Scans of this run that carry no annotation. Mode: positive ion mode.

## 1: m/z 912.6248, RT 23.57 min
'99.0439' '0.027';
'111.0439' '0.034';
'125.0597' '0.014';
'133.0862' '0.066';
'155.0705' '0.036';
'171.1383' '0.441';
'199.1697' '0.065';
'227.2011' '0.499';
'309.2792' '1.000';
'340.0051' '0.035'

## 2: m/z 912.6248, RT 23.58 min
'227.1511' '0.126';
'309.2803' '0.456';
'353.2960' '0.014';
'538.0994' '0.054';
'556.1708' '0.018';
'587.4109' '0.020';
'613.4460' '0.019';
'852.7288' '0.030';
'894.1599' '0.023';
'895.5875' '1.000'

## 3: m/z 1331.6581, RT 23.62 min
'309.3096' '0.392';
'313.2567' '0.355';
'695.2552' '0.561';
'727.3463' '0.500';
'761.4827' '0.567';
'791.1982' '0.374';
'947.7097' '0.606';
'996.8406' '0.332';
'1021.8645' '0.377';
'1313.4476' '1.000'

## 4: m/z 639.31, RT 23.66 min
'338.0273' '0.042';
'393.0865' '0.054';
'394.0900' '0.092';
'395.0922' '0.080';
'471.1235' '0.041';
'526.1843' '0.140';
'527.1870' '0.336';
'582.2465' '0.202';
'583.2499' '1.000';
'639.3127' '0.125'

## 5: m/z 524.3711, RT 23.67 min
'104.1070' '0.092';
'141.0702' '0.038';
'184.0737' '0.239';
'227.0472' '0.044';
'239.0473' '0.280';
'283.1100' '0.039';
'337.0241' '0.078';
'393.0868' '0.039';
'413.0553' '0.096';
'469.1186' '1.000'

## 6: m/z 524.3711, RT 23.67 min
'184.1226' '0.251';
'239.0681' '0.019';
'413.1012' '0.017';
'469.1821' '0.620';
'506.4433' '1.000';
'507.3967' '0.024'

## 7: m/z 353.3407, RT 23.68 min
'95.1320' '0.387';
'109.1452' '0.750';
'123.1276' '0.770';
'137.1632' '0.463';
'151.1495' '1.000';
'165.1956' '0.447';
'191.2140' '0.454';
'193.2482' '0.749';
'317.3643' '0.732';
'335.3606' '0.876'

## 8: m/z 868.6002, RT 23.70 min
'99.0440' '0.031';
'111.0441' '0.027';
'125.0599' '0.011';
'133.0862' '0.062';
'155.0705' '0.030';
'171.1383' '0.143';
'177.1124' '0.010';
'199.1699' '0.020';
'227.2011' '0.157';
'309.2791' '1.000'

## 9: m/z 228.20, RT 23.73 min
'109.1444' '0.022';
'127.1277' '0.014';
'129.0984' '0.017';
'133.1248' '0.011';
'151.1623' '0.034';
'175.2061' '0.420';
'193.1810' '0.896';
'210.2407' '0.150';
'211.1778' '1.000'

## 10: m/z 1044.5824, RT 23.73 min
'133.0854' '0.048';
'171.1382' '0.852';
'199.1335' '0.121';
'199.1716' '0.057';
'209.7666' '0.037';
'227.2011' '1.000';
'283.2631' '0.216';
'309.2790' '0.430';
'309.8003' '0.037';
'532.7754' '0.038'

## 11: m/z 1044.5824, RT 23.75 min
'227.2128' '0.136';
'309.3160' '0.241';
'741.6270' '0.087';
'743.5239' '0.089';
'759.6063' '0.074';
'877.4599' '0.113';
'1008.8840' '0.074';
'1009.7639' '0.151';
'1027.0969' '0.244';
'1027.7041' '1.000'

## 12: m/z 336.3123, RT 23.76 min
'112.0929' '0.255';
'198.2339' '0.031';
'224.2106' '0.902';
'224.8166' '0.027';
'252.2437' '0.041';
'254.2570' '0.051';
'266.3331' '0.037';
'301.3417' '0.383';
'318.3687' '0.251';
'319.3540' '1.000'

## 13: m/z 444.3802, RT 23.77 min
'285.3195' '0.115';
'317.2811' '0.107';
'318.3070' '0.359';
'388.2348' '0.335';
'399.4571' '0.109';
'409.4563' '0.187';
'426.3119' '1.000';
'427.3233' '0.905';
'435.3397' '0.326';
'435.9501' '0.129'

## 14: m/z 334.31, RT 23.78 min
'95.0854' '0.077';
'109.1011' '0.085';
'127.1118' '0.130';
'141.1276' '0.159';
'166.1592' '0.153';
'180.1749' '0.232';
'194.1543' '0.083';
'208.1697' '0.113';
'316.3000' '0.170';
'334.3105' '1.000'

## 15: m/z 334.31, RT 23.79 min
'127.1069' '0.076';
'141.1314' '0.121';
'168.1591' '0.052';
'180.1986' '0.132';
'194.1655' '0.251';
'208.2071' '0.310';
'218.2234' '0.056';
'232.2835' '0.054';
'246.2374' '0.053';
'316.3357' '1.000'

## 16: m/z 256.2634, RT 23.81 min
'102.1413' '0.185';
'144.1114' '0.122';
'200.2165' '0.166';
'203.1999' '0.336';
'210.1866' '0.076';
'220.2640' '0.074';
'221.0899' '0.542';
'228.2411' '0.139';
'238.2203' '0.625';
'239.2226' '1.000'

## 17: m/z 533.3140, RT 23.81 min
'123.1170' '0.136';
'240.2109' '0.124';
'377.3008' '0.177';
'378.3064' '0.402';
'392.3191' '0.141';
'419.2996' '0.151';
'420.3032' '1.000';
'421.3147' '0.379';
'473.3079' '0.214';
'533.3065' '0.143'

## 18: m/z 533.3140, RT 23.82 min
'378.3672' '0.135';
'392.3187' '0.141';
'419.4460' '0.190';
'420.3343' '0.748';
'421.3207' '0.385';
'473.4433' '0.190';
'475.4439' '0.208';
'515.4653' '1.000';
'516.4248' '0.230';
'524.9657' '0.119'

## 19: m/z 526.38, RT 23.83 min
'184.0750' '0.207';
'185.0719' '0.085';
'186.0490' '0.043';
'465.3408' '0.014';
'469.0936' '0.027';
'470.1290' '0.133';
'506.5145' '0.039';
'507.3890' '0.265';
'508.3766' '1.000';
'509.4063' '0.027'

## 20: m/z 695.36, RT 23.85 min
'283.2570' '0.075';
'284.3559' '0.079';
'594.5837' '0.094';
'608.7061' '0.047';
'635.5322' '0.487';
'637.4589' '0.484';
'639.4653' '0.057';
'677.6932' '0.225';
'678.5699' '1.000';
'687.1326' '0.391'

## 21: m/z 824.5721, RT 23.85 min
'95.0855' '0.013';
'99.0440' '0.035';
'111.0441' '0.028';
'125.0599' '0.011';
'133.0862' '0.034';
'155.0705' '0.024';
'171.1383' '0.109';
'199.1696' '0.017';
'227.2012' '0.119';
'309.2792' '1.000'

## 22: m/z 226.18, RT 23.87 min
'95.0854' '0.202';
'107.0855' '0.197';
'131.0858' '0.125';
'163.1485' '0.300';
'173.1327' '0.562';
'180.1750' '0.212';
'191.1435' '0.182';
'208.1700' '0.283';
'209.1540' '0.308';
'226.1806' '1.000'

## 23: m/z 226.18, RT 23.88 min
'95.1268' '0.021';
'107.0964' '0.011';
'131.1253' '0.013';
'149.1598' '0.013';
'173.1432' '0.421';
'191.1859' '0.409';
'208.2134' '1.000';
'209.1642' '0.624'

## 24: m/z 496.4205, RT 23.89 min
'97.1011' '0.048';
'111.1169' '0.049';
'133.0862' '1.000';
'177.1125' '0.302';
'195.1232' '0.068';
'239.1495' '0.059';
'283.1759' '0.162';
'285.2798' '0.048';
'440.2909' '0.049';
'479.3947' '0.066'

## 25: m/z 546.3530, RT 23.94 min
'427.3237' '0.013';
'487.3320' '1.000';
'488.5320' '0.012';
'510.5123' '0.026';
'511.4828' '0.030';
'516.5073' '0.024';
'528.4140' '0.123';
'529.4504' '0.115'

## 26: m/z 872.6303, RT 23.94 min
'95.0853' '0.011';
'133.0862' '0.096';
'171.1383' '0.343';
'177.1125' '0.014';
'184.0740' '0.026';
'199.1698' '0.047';
'227.2011' '0.354';
'283.2637' '0.012';
'309.2791' '1.000';
'353.3064' '0.014'

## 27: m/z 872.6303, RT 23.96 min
'227.1729' '0.166';
'309.2820' '0.647';
'335.3534' '0.029';
'353.3555' '0.068';
'441.4237' '0.053';
'485.4713' '0.030';
'687.7294' '0.202';
'812.6444' '0.033';
'854.7654' '0.115';
'855.6435' '1.000'

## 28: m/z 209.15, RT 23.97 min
'105.0930' '0.019';
'147.1591' '0.045';
'149.0842' '0.360';
'165.1910' '0.020';
'167.1925' '0.146';
'173.1674' '0.553';
'174.1646' '0.015';
'191.1423' '1.000';
'192.1740' '0.055'

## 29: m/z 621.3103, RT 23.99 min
'311.3340' '0.019';
'415.2100' '0.027';
'509.3077' '0.022';
'565.2672' '1.000';
'566.2582' '0.210';
'603.4509' '0.034';
'604.3763' '0.019';
'611.7757' '0.014';
'612.3928' '0.037';
'621.3084' '0.760'

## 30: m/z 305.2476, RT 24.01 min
'109.1012' '0.058';
'135.0807' '0.292';
'149.0963' '0.148';
'151.0757' '0.332';
'161.0966' '0.056';
'165.0913' '0.274';
'175.1120' '0.452';
'179.1071' '0.053';
'203.1435' '0.086';
'305.2476' '1.000'

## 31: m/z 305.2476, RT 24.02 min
'83.0735' '0.148';
'135.0739' '0.321';
'149.0659' '0.296';
'151.0708' '0.258';
'163.1622' '0.112';
'165.1072' '0.304';
'175.0892' '1.000';
'177.2197' '0.235';
'203.1822' '0.188';
'287.2284' '0.807'

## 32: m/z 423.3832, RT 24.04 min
'95.0854' '0.209';
'97.1011' '0.155';
'109.1012' '0.538';
'111.1168' '0.179';
'123.1169' '0.376';
'137.1328' '0.230';
'151.1484' '0.346';
'163.1485' '0.147';
'387.3627' '0.199';
'405.3730' '1.000'

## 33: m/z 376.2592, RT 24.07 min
'113.0773' '0.466';
'131.0632' '1.000';
'149.1233' '0.154';
'293.3203' '0.344';
'302.2417' '0.191';
'320.2690' '0.238';
'331.2998' '0.170';
'357.3861' '0.284';
'358.3518' '0.705';
'359.3301' '0.233'

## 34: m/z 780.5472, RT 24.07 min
'95.0855' '0.011';
'99.0440' '0.029';
'111.0442' '0.026';
'133.0863' '0.029';
'155.0707' '0.019';
'171.1385' '0.149';
'199.1698' '0.017';
'227.2013' '0.171';
'309.2794' '1.000'

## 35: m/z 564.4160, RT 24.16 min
'282.2888' '0.031';
'309.3051' '0.071';
'424.4430' '0.023';
'462.5432' '0.017';
'480.4203' '1.000';
'481.4225' '0.020';
'508.4073' '0.420';
'509.3602' '0.014';
'546.5559' '0.067';
'547.4702' '0.271'

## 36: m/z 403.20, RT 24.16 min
'109.1012' '0.020';
'123.0804' '0.010';
'123.1170' '0.016';
'137.1330' '0.009';
'149.0599' '0.024';
'283.2639' '0.014';
'291.0788' '0.110';
'347.1411' '0.502';
'385.3139' '0.012';
'403.2041' '1.000'

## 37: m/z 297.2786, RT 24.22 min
'109.0589' '0.040';
'185.2327' '0.068';
'191.2038' '0.040';
'199.2450' '0.105';
'241.2783' '0.091';
'247.2847' '0.052';
'251.1725' '0.041';
'261.2406' '0.196';
'265.2558' '0.195';
'279.2493' '1.000'

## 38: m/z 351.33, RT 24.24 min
'109.1276' '0.149';
'123.1372' '0.121';
'151.1568' '0.142';
'207.2393' '0.078';
'293.3070' '0.509';
'295.3098' '0.068';
'309.3792' '0.094';
'315.3460' '0.199';
'333.3069' '1.000';
'334.3002' '0.075'

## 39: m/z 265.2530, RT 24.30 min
'95.0855' '0.238';
'97.1011' '0.237';
'109.1013' '0.214';
'111.0806' '0.122';
'121.1014' '0.183';
'123.1171' '0.135';
'135.1171' '0.175';
'149.1329' '0.138';
'247.2426' '0.231';
'265.2530' '1.000'

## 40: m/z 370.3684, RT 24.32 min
'106.0862' '0.119';
'123.1171' '0.030';
'270.2428' '0.030';
'309.2788' '0.098';
'310.3101' '0.036';
'324.3262' '0.081';
'341.3620' '0.053';
'342.3648' '0.128';
'352.3577' '0.572';
'370.3685' '1.000'

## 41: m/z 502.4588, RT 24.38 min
'140.1179' '0.084';
'251.1670' '0.036';
'277.1993' '0.016';
'363.2893' '0.493';
'363.9320' '0.014';
'389.4171' '0.109';
'390.3226' '1.000';
'391.0349' '0.032';
'484.3542' '0.020';
'485.2932' '0.027'

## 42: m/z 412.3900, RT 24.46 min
'95.8586' '0.284';
'99.0917' '0.673';
'109.1015' '0.566';
'123.1167' '0.728';
'131.8705' '0.312';
'149.0596' '1.000';
'150.0630' '0.455';
'326.8837' '0.291';
'356.2296' '0.478';
'394.3696' '0.897'

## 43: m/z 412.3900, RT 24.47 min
'289.3625' '0.089';
'290.2749' '0.122';
'353.4098' '0.077';
'354.3458' '0.124';
'355.2599' '0.114';
'356.2209' '0.303';
'376.4479' '0.136';
'393.4334' '0.090';
'394.3940' '0.807';
'395.3627' '1.000'

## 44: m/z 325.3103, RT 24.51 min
'95.0855' '0.797';
'97.1011' '0.517';
'109.1013' '1.000';
'111.1168' '0.368';
'121.1013' '0.368';
'123.1170' '0.826';
'137.1329' '0.448';
'149.1329' '0.286';
'163.1487' '0.249';
'325.3094' '0.983'

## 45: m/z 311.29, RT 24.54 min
'97.1049' '0.139';
'109.1083' '0.161';
'123.1286' '0.135';
'125.0974' '0.090';
'137.1764' '0.080';
'167.1702' '0.086';
'177.1735' '0.081';
'191.1981' '0.234';
'275.2899' '0.558';
'293.2876' '1.000'

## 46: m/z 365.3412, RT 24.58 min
'109.1003' '0.093';
'123.0833' '0.165';
'151.1971' '0.078';
'165.1587' '0.075';
'205.1102' '0.065';
'253.2554' '0.062';
'307.3015' '0.144';
'309.2086' '0.291';
'329.2822' '0.158';
'347.2771' '1.000'

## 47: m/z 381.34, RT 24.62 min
'195.1465' '0.033';
'269.1731' '0.138';
'307.2587' '0.027';
'321.3491' '0.027';
'323.3354' '0.023';
'325.2716' '0.097';
'335.3576' '0.339';
'345.3362' '0.062';
'363.3377' '1.000';
'364.3702' '0.053'

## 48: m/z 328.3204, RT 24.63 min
'97.1012' '0.048';
'109.1011' '0.042';
'267.2688' '0.432';
'268.3003' '0.366';
'282.3160' '0.285';
'286.3113' '0.085';
'298.3112' '0.052';
'310.3114' '0.363';
'310.3431' '0.054';
'328.3220' '1.000'

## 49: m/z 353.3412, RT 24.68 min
'95.0854' '0.421';
'97.1011' '0.503';
'109.1012' '1.000';
'111.1168' '0.560';
'123.1170' '0.801';
'137.1328' '0.526';
'149.1328' '0.306';
'151.1484' '0.705';
'165.1641' '0.195';
'191.1800' '0.358'

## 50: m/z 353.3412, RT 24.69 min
'95.1263' '0.355';
'109.1063' '0.699';
'123.1413' '0.672';
'137.1390' '0.428';
'151.1513' '1.000';
'165.1673' '0.410';
'191.1931' '0.432';
'193.1895' '0.673';
'317.3590' '0.753';
'335.3552' '0.871'

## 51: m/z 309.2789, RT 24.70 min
'137.1431' '0.081';
'151.1698' '0.082';
'165.1662' '0.174';
'179.2052' '0.081';
'183.1604' '0.106';
'193.1951' '0.080';
'225.1864' '0.124';
'263.3160' '0.130';
'273.2649' '0.149';
'291.2750' '1.000'

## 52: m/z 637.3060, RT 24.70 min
'310.2827' '0.019';
'337.0244' '0.054';
'353.1884' '0.111';
'393.0871' '0.169';
'449.1501' '0.027';
'469.1181' '0.030';
'525.1794' '0.208';
'581.2399' '0.523';
'581.3217' '0.038';
'637.3052' '1.000'

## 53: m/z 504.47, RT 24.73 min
'140.1479' '0.079';
'141.1528' '0.041';
'363.4170' '0.152';
'364.3850' '0.386';
'365.3824' '0.128';
'390.4565' '0.367';
'391.4012' '1.000';
'392.3697' '0.282';
'443.3279' '0.040';
'461.3057' '0.036'

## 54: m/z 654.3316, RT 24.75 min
'140.1436' '0.596';
'283.2635' '0.450';
'309.2793' '0.244';
'486.4285' '1.000';
'515.4303' '0.253';
'542.4418' '0.520';
'582.5228' '0.660';
'597.2753' '0.319';
'598.2788' '0.317';
'639.5455' '0.266'

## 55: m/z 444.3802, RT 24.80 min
'123.0681' '0.174';
'223.1674' '0.198';
'229.1568' '0.131';
'318.2410' '0.273';
'384.4110' '0.206';
'388.2293' '0.813';
'399.4298' '0.224';
'409.3736' '0.200';
'426.4259' '1.000';
'427.3773' '0.664'

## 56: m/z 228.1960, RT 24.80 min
'95.0855' '0.520';
'97.1012' '0.179';
'109.1013' '0.485';
'133.1014' '0.159';
'151.1486' '0.148';
'175.1486' '1.000';
'193.1592' '0.583';
'210.1858' '0.569';
'211.1698' '0.240';
'228.1961' '0.512'

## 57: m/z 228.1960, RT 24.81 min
'95.1329' '0.025';
'97.1139' '0.034';
'109.1128' '0.025';
'115.1535' '0.015';
'129.0923' '0.020';
'151.1389' '0.031';
'175.1520' '0.401';
'193.1531' '0.871';
'210.2206' '0.134';
'211.1824' '1.000'

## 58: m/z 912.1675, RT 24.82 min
'227.2124' '0.043';
'283.1418' '0.038';
'339.9849' '0.154';
'510.2155' '0.024';
'538.1673' '1.000';
'556.1726' '0.334';
'650.6613' '0.028';
'651.7132' '0.126';
'895.1370' '0.082';
'895.7761' '0.022'

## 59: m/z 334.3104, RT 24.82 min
'95.0854' '0.286';
'109.1012' '0.245';
'123.1170' '0.168';
'127.1119' '0.201';
'141.1277' '0.201';
'166.1594' '0.453';
'180.1750' '0.621';
'306.3160' '0.263';
'316.3004' '0.166';
'334.3107' '1.000'

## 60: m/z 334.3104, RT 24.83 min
'127.0951' '0.085';
'141.1175' '0.127';
'166.2090' '0.056';
'180.2242' '0.142';
'194.1818' '0.255';
'208.1637' '0.372';
'218.2238' '0.053';
'222.2061' '0.059';
'306.3379' '0.065';
'316.3250' '1.000'

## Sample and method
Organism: Homo sapiens
Acquired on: LTQ Orbitrap Velos
Treatment: mock infection
Time: 36 h
Extract: MPLEx chloroform phase (lipids)
Material: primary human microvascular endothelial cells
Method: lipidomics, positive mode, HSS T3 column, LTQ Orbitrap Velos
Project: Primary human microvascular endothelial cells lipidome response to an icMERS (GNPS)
